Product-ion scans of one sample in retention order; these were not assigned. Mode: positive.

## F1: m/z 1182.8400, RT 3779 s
696.8619 = 100, 1021.0787 = 95, 1165.2920 = 57, 859.0807 = 50, 679.1473 = 39, 594.8381 = 36, 876.1189 = 36, 1166.3540 = 35
600.6318 = 35, 1181.3125 = 34, 810.9595 = 32, 592.3101 = 32, 1081.4016 = 32, 1121.4750 = 30, 792.7159 = 26, 1010.9023 = 24
1083.7562 = 19, 1005.9330 = 19

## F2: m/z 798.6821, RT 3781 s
657.7894 = 100, 184.1112 = 35, 780.8618 = 27, 739.7913 = 13, 459.5615 = 8, 618.7776 = 4, 391.3844 = 4, 658.4049 = 3
184.9023 = 3, 738.8483 = 2, 636.9044 = 2, 532.5430 = 2, 740.8936 = 2, 674.8617 = 2, 545.5330 = 2, 458.9326 = 1
755.9821 = 1, 390.4334 = 1

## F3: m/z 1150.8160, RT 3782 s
548.6644 = 100, 1150.8046 = 35, 1133.2018 = 25, 664.8484 = 16, 1091.1233 = 13, 664.1045 = 11, 547.4882 = 9, 616.5356 = 9
591.9041 = 9, 989.1293 = 8, 501.6030 = 7, 1101.2427 = 6, 590.6577 = 6, 909.5299 = 6, 1115.8193 = 6, 642.8101 = 6
1034.1593 = 6, 841.4578 = 5

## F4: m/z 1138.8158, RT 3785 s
652.8430 = 100, 554.6210 = 51, 814.8835 = 31, 634.9586 = 29, 326.8424 = 27, 582.2990 = 26, 526.5219 = 20, 1080.4780 = 19
1083.2700 = 18, 975.7438 = 17, 483.2916 = 16, 1041.1796 = 16, 525.0375 = 14, 977.7686 = 14, 643.6616 = 14, 502.4390 = 14
1120.2373 = 14, 910.7661 = 13

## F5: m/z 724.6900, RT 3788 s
679.6122 = 100, 707.0051 = 56, 666.9971 = 55, 681.7207 = 44, 705.9351 = 40, 364.4225 = 20, 707.9248 = 17, 680.6302 = 11
605.9125 = 11, 666.3125 = 7, 600.7642 = 6, 623.3777 = 6, 626.8344 = 6, 682.7728 = 6, 689.9088 = 5, 361.7049 = 5
667.8361 = 4, 664.8866 = 4

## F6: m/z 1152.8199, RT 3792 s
549.6719 = 100, 548.5209 = 51, 522.5514 = 21, 550.7164 = 19, 1135.0536 = 18, 667.0179 = 14, 1093.2024 = 12, 833.3734 = 11
567.5945 = 10, 502.5958 = 10, 577.6647 = 10, 539.0478 = 10, 870.8239 = 9, 869.9711 = 9, 501.7457 = 8, 566.7446 = 8
1135.9883 = 8, 570.5803 = 8

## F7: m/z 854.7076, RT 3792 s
184.0731 = 100, 671.6134 = 51, 185.0767 = 8, 670.6096 = 7, 795.6047 = 6, 124.9997 = 5, 146.9814 = 3, 186.0763 = 2
98.9842 = 1, 207.9983 = 1, 631.6260 = 1

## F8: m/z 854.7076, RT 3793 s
795.8254 = 100, 794.7844 = 16, 713.8872 = 15, 184.1365 = 7, 836.9398 = 6, 713.1687 = 3, 669.8815 = 3, 671.8132 = 3
796.9062 = 2, 837.8964 = 2, 767.7511 = 2, 711.9633 = 2, 692.8926 = 1

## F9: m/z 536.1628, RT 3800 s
519.1552 = 100, 517.7233 = 45, 503.3135 = 30, 281.1732 = 15, 499.7021 = 7, 475.6982 = 4, 477.6861 = 4, 508.6909 = 2
500.7404 = 2, 479.6941 = 2, 485.7213 = 2, 265.3146 = 2, 476.7273 = 2, 520.1555 = 2, 435.6701 = 2, 451.6818 = 2
506.7945 = 1, 465.6545 = 1

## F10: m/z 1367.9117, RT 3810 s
821.7278 = 100, 1350.4683 = 76, 822.6677 = 48, 793.1362 = 39, 820.7112 = 38, 667.6677 = 38, 1314.4005 = 36, 894.8623 = 36
1054.8328 = 36, 1250.4974 = 36, 545.8433 = 33, 1349.6786 = 31, 1330.5994 = 29, 794.7555 = 27, 873.9865 = 27, 1351.4503 = 26
1206.5593 = 26, 844.8497 = 25

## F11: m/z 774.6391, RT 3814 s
184.2132 = 100, 633.8500 = 74, 756.9189 = 11, 756.0201 = 5, 185.2055 = 4, 632.9697 = 4, 589.7953 = 3, 731.8823 = 2
634.7889 = 2, 757.8960 = 2, 510.6807 = 2, 714.9608 = 2, 631.9000 = 2, 739.0239 = 1, 643.8994 = 1

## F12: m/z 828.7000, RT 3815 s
184.1652 = 100, 687.8741 = 44, 810.9742 = 37, 185.0082 = 17, 643.7823 = 12, 667.0419 = 9, 686.8694 = 8, 769.9823 = 6
685.9764 = 5, 768.8607 = 3, 665.8912 = 3, 629.8089 = 2, 186.1194 = 2, 576.7267 = 2, 603.5651 = 2, 752.9791 = 2
490.7963 = 2, 688.6074 = 1

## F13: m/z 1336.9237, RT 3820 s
1323.1318 = 100, 1011.9752 = 79, 1278.1007 = 75, 773.7443 = 62, 664.7882 = 51, 870.3083 = 51, 781.8981 = 46, 1101.9242 = 46
613.6155 = 43, 1004.0992 = 43, 1318.5684 = 40, 1292.5504 = 36, 1106.1443 = 35, 984.7939 = 34, 1160.2401 = 34, 1319.3917 = 34
467.8461 = 33, 1228.0049 = 33

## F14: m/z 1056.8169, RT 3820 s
882.0938 = 100, 749.8131 = 75, 895.9811 = 66, 1039.1104 = 58, 1040.1095 = 41, 428.4540 = 37, 604.8118 = 35, 605.8820 = 31
910.3412 = 28, 1038.2311 = 28, 666.7495 = 22, 997.1252 = 21, 1024.8292 = 17, 469.7918 = 16, 995.3259 = 16, 963.2419 = 16
1013.1843 = 15, 751.9429 = 14

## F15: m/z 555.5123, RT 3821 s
201.2086 = 100, 173.1654 = 30, 538.7153 = 20, 537.7297 = 20, 202.2363 = 8, 219.2326 = 8, 536.7778 = 8, 520.7794 = 5

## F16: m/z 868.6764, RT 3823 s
184.0944 = 100, 683.7981 = 70, 809.8666 = 13, 851.0380 = 10, 661.8434 = 8, 781.6954 = 7, 808.9032 = 7, 609.6366 = 5
770.7979 = 4, 208.0328 = 4, 785.9216 = 4, 852.0015 = 4, 850.0885 = 3, 810.9033 = 3, 684.7329 = 3, 783.8760 = 2
498.8093 = 2, 834.2527 = 1

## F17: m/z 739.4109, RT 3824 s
722.6088 = 100, 721.9189 = 61, 340.1165 = 40, 608.8987 = 27, 720.9562 = 16, 606.8685 = 16, 619.9021 = 12, 683.7988 = 12
640.8291 = 10, 641.7997 = 10, 618.7972 = 10, 437.4781 = 7, 439.6700 = 6, 605.7601 = 5, 695.8505 = 5, 438.6886 = 4
681.8773 = 4, 723.5177 = 4

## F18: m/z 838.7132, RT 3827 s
655.6193 = 100, 184.0730 = 63, 779.6122 = 40, 207.9976 = 28, 146.9816 = 24, 654.6147 = 14, 631.5648 = 7, 773.5370 = 4
778.6079 = 4, 120.9660 = 4, 633.5743 = 4, 264.2692 = 3, 653.5374 = 3, 655.5123 = 2, 615.6287 = 2, 125.0001 = 2
292.3002 = 1, 95.0857 = 1

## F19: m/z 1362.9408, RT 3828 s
1333.6449 = 100, 1345.6013 = 96, 1327.4132 = 83, 1200.9889 = 50, 766.6799 = 41, 1006.7089 = 40, 1051.2075 = 36, 783.6891 = 35
532.2018 = 34, 1344.0691 = 33, 751.0233 = 30, 566.9152 = 30, 1309.1605 = 29, 778.5536 = 28, 1191.3530 = 27, 1149.5601 = 26
417.6652 = 25, 1166.9802 = 25

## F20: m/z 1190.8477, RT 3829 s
1173.3848 = 100, 1029.0239 = 77, 704.8842 = 61, 588.5880 = 47, 685.0474 = 45, 686.8918 = 40, 561.7229 = 33, 672.8488 = 30
1131.1753 = 28, 1181.9940 = 27, 1117.4579 = 27, 704.0546 = 26, 614.7787 = 26, 786.6885 = 26, 391.1827 = 24, 1069.9540 = 23
685.7773 = 22, 1079.0902 = 21

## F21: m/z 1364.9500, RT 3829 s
868.8599 = 100, 870.3099 = 86, 630.7161 = 75, 817.7836 = 54, 734.6740 = 53, 1346.9677 = 52, 1163.5707 = 51, 862.9434 = 51
1262.0948 = 50, 771.7872 = 48, 816.9974 = 43, 844.6372 = 37, 1233.3701 = 33, 549.0005 = 31, 826.7880 = 29, 656.9417 = 26
726.4681 = 26, 1298.9449 = 25

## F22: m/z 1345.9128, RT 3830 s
1195.3787 = 100, 805.9845 = 66, 824.0189 = 47, 1328.7504 = 33, 824.9642 = 29, 827.7212 = 27, 881.2764 = 23, 543.9587 = 23
1286.6205 = 22, 713.7629 = 22, 743.8443 = 17, 1175.2971 = 16, 1124.9235 = 16, 985.6871 = 16, 816.6176 = 16, 1326.9419 = 15
1170.3680 = 14, 769.9540 = 14

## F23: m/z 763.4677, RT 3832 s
407.5002 = 100, 746.4196 = 50, 184.1375 = 41, 578.7915 = 20, 322.0792 = 20, 283.1870 = 17, 506.2991 = 16, 621.6838 = 15
507.2604 = 14, 508.2579 = 14, 432.2153 = 12, 622.8420 = 12, 284.1984 = 9, 282.1854 = 9, 745.0471 = 9, 281.1373 = 8
433.2415 = 8, 505.2951 = 7

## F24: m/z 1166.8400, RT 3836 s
1149.2849 = 100, 552.3888 = 77, 581.7764 = 64, 680.9161 = 55, 908.8340 = 47, 582.5995 = 43, 790.4713 = 42, 1005.6537 = 37
678.9689 = 37, 457.4384 = 36, 829.9865 = 35, 1063.3713 = 35, 1133.4991 = 34, 300.7724 = 33, 389.0546 = 33, 592.4537 = 32
861.7748 = 32, 1123.4590 = 31

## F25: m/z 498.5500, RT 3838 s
498.5518 = 100, 269.3035 = 51, 479.5386 = 40, 268.3002 = 39, 297.3348 = 36, 241.2721 = 29, 240.2688 = 29, 296.3314 = 21
480.5417 = 12, 270.3068 = 6, 273.2983 = 6, 272.2950 = 5, 298.3383 = 5, 301.3293 = 4, 325.3662 = 4, 245.2670 = 3
244.2638 = 3, 242.2756 = 3

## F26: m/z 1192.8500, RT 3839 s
1175.3311 = 100, 582.7422 = 28, 904.4817 = 26, 901.0430 = 26, 928.8531 = 25, 579.4987 = 24, 1176.0061 = 22, 589.4669 = 22
1102.4150 = 17, 897.2220 = 17, 617.6920 = 14, 590.7759 = 14, 1151.5063 = 14, 756.5353 = 13, 444.4672 = 11, 580.5656 = 11
1074.9912 = 11, 592.6497 = 11

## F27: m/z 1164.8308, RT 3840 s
660.9236 = 100, 1003.2982 = 59, 659.9639 = 54, 560.1432 = 35, 309.3225 = 32, 978.5546 = 23, 1083.8068 = 20, 669.4927 = 20
513.6031 = 19, 1147.7319 = 19, 1133.2455 = 17, 355.0605 = 16, 523.6490 = 16, 643.0500 = 15, 508.3037 = 15, 984.9827 = 15
678.8884 = 14, 759.2227 = 14

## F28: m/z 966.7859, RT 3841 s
282.3383 = 100, 308.3582 = 90, 948.3174 = 10, 949.3135 = 10, 906.9276 = 8, 309.0442 = 6, 596.8262 = 5, 932.0088 = 4
700.7869 = 4, 497.7116 = 3, 469.7979 = 3, 826.1276 = 3, 772.8788 = 3, 909.0569 = 3, 869.0726 = 3, 683.7020 = 3
498.7791 = 3, 577.7158 = 3

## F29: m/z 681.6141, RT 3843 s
664.8594 = 100, 663.9156 = 54, 646.8624 = 7, 645.8856 = 4, 665.6874 = 2, 663.0673 = 2

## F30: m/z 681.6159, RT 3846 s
663.6462 = 100, 300.2891 = 41, 282.2789 = 40, 301.2927 = 24, 264.2681 = 24, 283.2818 = 21, 645.6362 = 19, 265.2693 = 15
318.3000 = 14, 319.3028 = 10, 662.6406 = 6, 266.2561 = 5, 95.0854 = 4, 363.3608 = 3, 109.1008 = 3, 364.3659 = 3
97.1013 = 3, 252.2682 = 3

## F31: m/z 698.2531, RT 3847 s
221.0844 = 100, 225.0430 = 90, 239.0950 = 67, 149.0450 = 62, 299.0620 = 57, 295.1033 = 43, 281.0514 = 30, 167.0555 = 22
369.1222 = 20, 355.0704 = 11, 313.1141 = 8, 227.0222 = 5, 209.0115 = 4, 359.0292 = 3, 207.0316 = 2, 285.0098 = 2
341.0185 = 1, 415.0385 = 1

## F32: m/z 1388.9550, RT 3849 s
1360.4619 = 100, 1084.2950 = 59, 1290.4663 = 52, 1285.3832 = 50, 1355.2922 = 49, 986.1937 = 45, 827.9272 = 43, 1331.8159 = 31
1352.4871 = 30, 670.5992 = 28, 1273.3171 = 28, 589.4058 = 23, 483.3636 = 23, 1214.5624 = 21, 931.3459 = 21, 1098.4742 = 21
464.8581 = 20, 857.5308 = 20

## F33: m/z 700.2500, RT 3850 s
225.0426 = 100, 221.0839 = 84, 149.0447 = 74, 239.0945 = 54, 299.0616 = 39, 167.0553 = 32, 227.0382 = 30, 223.0802 = 29
226.0426 = 25, 301.0584 = 25, 281.0507 = 22, 222.0847 = 21, 241.0912 = 18, 300.0620 = 17, 151.0415 = 15, 240.0958 = 15
283.0484 = 13, 150.0437 = 12

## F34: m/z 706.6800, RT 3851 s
184.0731 = 100, 185.0762 = 18, 654.9927 = 4, 298.1267 = 4, 230.0937 = 4, 189.0180 = 3, 641.6920 = 3, 483.0685 = 3

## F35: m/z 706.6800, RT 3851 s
649.8009 = 100, 184.1910 = 61, 631.8208 = 60, 689.9244 = 45, 581.6381 = 31, 580.6912 = 30, 688.9525 = 14, 648.2079 = 14
651.6953 = 12, 671.9491 = 10, 570.3149 = 9, 587.8369 = 9, 690.8760 = 9, 672.8737 = 8, 454.5240 = 8, 520.0004 = 8
660.0399 = 8, 661.1560 = 7

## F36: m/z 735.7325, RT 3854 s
648.8319 = 100, 630.8350 = 42, 184.2359 = 18, 594.8086 = 9, 717.9298 = 7, 185.2009 = 6, 719.0083 = 5, 717.2054 = 3
701.0117 = 3, 699.9937 = 2, 497.5880 = 2, 689.8055 = 2, 650.9832 = 2, 324.2590 = 2, 675.7653 = 2, 680.1394 = 2
649.6819 = 2, 690.8282 = 1

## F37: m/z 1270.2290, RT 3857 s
1252.6869 = 100, 1262.3270 = 95, 1213.1423 = 83, 731.9630 = 80, 833.9432 = 78, 879.8762 = 77, 625.5978 = 69, 569.8398 = 63
1194.1580 = 63, 910.0367 = 61, 523.6536 = 53, 842.1678 = 50, 735.9446 = 44, 821.5222 = 43, 1210.2369 = 42, 934.6272 = 41
616.5946 = 38, 1070.4321 = 37

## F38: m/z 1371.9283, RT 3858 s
737.9026 = 100, 1114.5238 = 98, 1154.3264 = 95, 1340.1178 = 93, 1052.2789 = 89, 573.7830 = 77, 790.3643 = 76, 785.2086 = 72
548.6780 = 72, 1039.5603 = 71, 583.4255 = 70, 723.3141 = 69, 1355.5157 = 61, 825.8214 = 61, 1300.0981 = 59, 1354.4801 = 59
547.7106 = 58, 1325.9222 = 58

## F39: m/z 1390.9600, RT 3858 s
843.7499 = 100, 1026.2422 = 93, 844.7804 = 71, 799.5238 = 68, 1373.4905 = 60, 547.7058 = 58, 1347.5597 = 55, 611.8069 = 49
1002.7399 = 45, 1354.9233 = 43, 1288.4169 = 40, 1159.7391 = 39, 1030.2622 = 36, 693.4237 = 33, 464.5191 = 28, 1187.3536 = 28
1086.4084 = 27, 548.6955 = 27

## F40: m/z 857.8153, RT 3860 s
184.0991 = 100, 839.9670 = 76, 672.8325 = 24, 800.0276 = 15, 716.8888 = 15, 798.9762 = 13, 185.0821 = 9, 797.9010 = 9
812.0320 = 9, 841.0551 = 8, 695.9041 = 7, 828.1078 = 6, 829.7180 = 6, 763.8048 = 6, 821.9772 = 5, 782.0183 = 5
770.0562 = 5, 589.2712 = 5

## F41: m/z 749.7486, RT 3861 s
731.8792 = 100, 184.1332 = 48, 732.8853 = 22, 691.8783 = 16, 185.1836 = 15, 608.8510 = 14, 693.8970 = 9, 689.8313 = 8
706.8247 = 8, 625.7708 = 7, 741.1157 = 7, 493.6583 = 6, 564.7703 = 6, 707.7751 = 6, 715.0438 = 6, 673.6377 = 6
717.9623 = 5, 606.8055 = 5

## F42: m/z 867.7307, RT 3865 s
184.1663 = 100, 850.0240 = 55, 497.7271 = 39, 808.8727 = 38, 807.8992 = 33, 496.7309 = 28, 498.7949 = 11, 726.9270 = 9
824.8542 = 6, 660.8983 = 5, 780.8857 = 5, 682.8760 = 5, 849.4011 = 5, 807.0515 = 4, 809.9498 = 3, 685.0298 = 3
851.0209 = 2, 684.0099 = 2

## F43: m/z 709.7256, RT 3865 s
653.5058 = 100, 597.4416 = 31, 709.7310 = 16, 106.9141 = 7, 215.2733 = 7, 649.4884 = 7, 551.7911 = 7, 181.9861 = 7
137.8555 = 7, 184.0739 = 7, 91.0226 = 7, 123.9077 = 6, 296.8341 = 6, 432.9750 = 6, 136.8169 = 6, 683.3629 = 6
318.1995 = 6, 388.7411 = 6

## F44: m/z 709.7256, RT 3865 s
653.7283 = 100, 692.8358 = 43, 664.7188 = 41, 691.9027 = 37, 622.7137 = 31, 604.8814 = 18, 691.0062 = 15, 674.9421 = 15
651.9336 = 12, 674.0199 = 6, 663.7917 = 5, 654.6681 = 5, 650.5559 = 4, 583.6188 = 4, 631.7621 = 4, 700.7677 = 4
681.8871 = 4, 662.1742 = 4

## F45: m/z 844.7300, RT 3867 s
659.7833 = 100, 184.0932 = 50, 827.0588 = 11, 185.0304 = 9, 660.7156 = 2, 186.1409 = 2, 826.1294 = 1, 658.0545 = 1

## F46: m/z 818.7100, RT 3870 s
184.0990 = 100, 633.7258 = 49, 800.9462 = 30, 185.1083 = 27, 186.1308 = 11, 677.8008 = 2, 799.9564 = 1, 801.9209 = 1
519.8209 = 1, 187.1040 = 1

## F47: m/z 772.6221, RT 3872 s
364.3687 = 100, 631.7741 = 68, 378.3692 = 51, 754.8389 = 46, 184.1017 = 43, 409.4677 = 38, 392.3960 = 34, 395.4731 = 18
641.8660 = 14, 390.4697 = 10, 723.8191 = 10, 640.9355 = 7, 754.0040 = 7, 434.4883 = 5, 406.4246 = 5, 339.3818 = 3
755.8038 = 3, 712.7329 = 3

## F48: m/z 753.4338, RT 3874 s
736.3518 = 100, 340.1829 = 41, 697.7639 = 26, 737.3208 = 6, 391.4283 = 5, 390.4291 = 4, 622.8373 = 4, 641.7278 = 3
734.1117 = 3, 734.8922 = 2, 695.7817 = 2, 698.7634 = 2, 341.3253 = 2, 263.3013 = 2, 636.9453 = 2, 710.8477 = 2
167.1828 = 2, 181.2255 = 1

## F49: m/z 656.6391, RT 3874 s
264.2693 = 100, 282.2798 = 25, 292.3005 = 17, 265.2726 = 15, 252.2692 = 14, 290.2850 = 9, 262.2540 = 4, 656.6355 = 4
310.3112 = 4, 283.2831 = 3, 95.0859 = 3, 638.6249 = 3, 293.3039 = 3, 439.3790 = 3, 109.1015 = 3, 121.1015 = 2
253.2728 = 2, 308.2957 = 2

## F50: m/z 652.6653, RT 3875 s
634.6498 = 100, 284.2950 = 41, 266.2845 = 21, 368.3892 = 18, 302.3057 = 9, 616.6390 = 7, 635.6537 = 5, 95.0857 = 3
109.1013 = 2, 97.1013 = 2, 254.2844 = 1, 123.1170 = 1, 286.2743 = 1, 268.2633 = 1, 597.4431 = 1

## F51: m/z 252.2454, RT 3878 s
140.1658 = 100, 113.1537 = 18, 210.2393 = 5, 195.9995 = 4, 155.9078 = 3

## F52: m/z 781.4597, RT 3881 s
656.9541 = 100, 657.8633 = 55, 391.3915 = 17, 737.7758 = 12, 738.8895 = 10, 763.9694 = 9, 762.9730 = 9, 721.8018 = 9
665.1001 = 8, 479.6800 = 6, 683.7264 = 6, 655.9022 = 4, 722.7433 = 3, 481.7386 = 3, 658.8312 = 3, 745.9901 = 2
708.0740 = 2, 736.9160 = 2

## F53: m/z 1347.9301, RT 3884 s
1330.7390 = 100, 825.5001 = 47, 311.0999 = 39, 1344.8514 = 39, 1019.5356 = 39, 1329.8429 = 36, 759.7849 = 34, 1202.4535 = 31
848.8617 = 28, 597.7021 = 27, 1156.2239 = 26, 761.7136 = 26, 853.9606 = 24, 549.8682 = 23, 963.1558 = 22, 1092.1261 = 22
1018.4619 = 19, 851.8979 = 19

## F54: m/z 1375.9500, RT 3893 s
1006.2101 = 100, 1358.4956 = 70, 1359.3524 = 68, 483.5191 = 65, 1173.3331 = 52, 989.3746 = 47, 1109.4677 = 46, 650.6761 = 44
715.0386 = 40, 1075.6194 = 39, 1298.5535 = 35, 967.7972 = 35, 1190.4733 = 34, 1344.3175 = 33, 657.8496 = 31, 840.5293 = 28
1139.9526 = 27, 1013.8015 = 25

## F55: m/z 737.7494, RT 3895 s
719.8544 = 100, 481.6548 = 76, 681.7449 = 50, 702.8948 = 48, 720.8505 = 29, 701.9846 = 20, 467.5311 = 17, 679.7546 = 14
693.9352 = 13, 551.6895 = 13, 677.8496 = 10, 419.4973 = 8, 682.6107 = 7, 650.9381 = 7, 606.9351 = 6, 613.8447 = 6
184.2110 = 6, 615.8480 = 6

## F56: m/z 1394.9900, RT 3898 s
847.7244 = 100, 848.6335 = 87, 573.7100 = 64, 821.7434 = 54, 822.7551 = 38, 547.6847 = 22, 735.9301 = 20, 1360.6923 = 19
819.8269 = 18, 850.0823 = 18, 1335.8188 = 15, 793.7106 = 15, 901.2260 = 14, 1370.4446 = 13, 1142.9790 = 11, 718.7239 = 11
832.8853 = 11, 585.6987 = 10

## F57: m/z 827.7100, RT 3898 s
184.1523 = 100, 809.9766 = 72, 686.9170 = 29, 769.9287 = 10, 599.7815 = 9, 575.5701 = 9, 768.8666 = 8, 573.8020 = 5
571.7252 = 5, 185.1248 = 5, 751.9702 = 4, 792.2643 = 4, 750.8563 = 4, 795.8734 = 4, 633.9330 = 3, 738.3212 = 3
547.7027 = 3, 647.9580 = 3

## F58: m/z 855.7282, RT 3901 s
715.9641 = 100, 184.1096 = 99, 838.9896 = 64, 797.9674 = 19, 185.0179 = 18, 671.9052 = 16, 714.8198 = 13, 797.0049 = 8
713.7540 = 8, 838.1881 = 8, 687.9734 = 5, 840.0542 = 5, 588.5874 = 3, 821.9191 = 2, 799.1873 = 2, 840.9235 = 2
744.3420 = 2, 769.7987 = 2

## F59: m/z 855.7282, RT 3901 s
714.8627 = 100, 184.1145 = 54, 837.9994 = 26, 796.9281 = 11, 713.9181 = 7, 715.5087 = 5, 184.7845 = 2, 838.8450 = 2
795.7302 = 1, 742.9944 = 1, 837.1138 = 1

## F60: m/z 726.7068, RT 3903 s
708.7949 = 100, 364.3524 = 91, 668.8405 = 77, 390.3954 = 53, 707.8195 = 50, 363.3677 = 26, 608.9617 = 17, 669.7224 = 16
670.7509 = 15, 609.8519 = 15, 709.7578 = 13, 667.8652 = 12, 666.7429 = 10, 337.4178 = 8, 683.8114 = 8, 388.4218 = 7
690.9471 = 7, 628.7803 = 7

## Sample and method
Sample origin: Homo sapiens
Acquired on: LTQ Orbitrap Velos
Study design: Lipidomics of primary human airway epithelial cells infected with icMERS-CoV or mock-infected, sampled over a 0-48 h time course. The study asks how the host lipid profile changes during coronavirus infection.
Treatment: mock infection
Material: primary human airway epithelial cells
Method: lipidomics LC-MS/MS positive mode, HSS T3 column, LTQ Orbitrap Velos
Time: 0 h
Project: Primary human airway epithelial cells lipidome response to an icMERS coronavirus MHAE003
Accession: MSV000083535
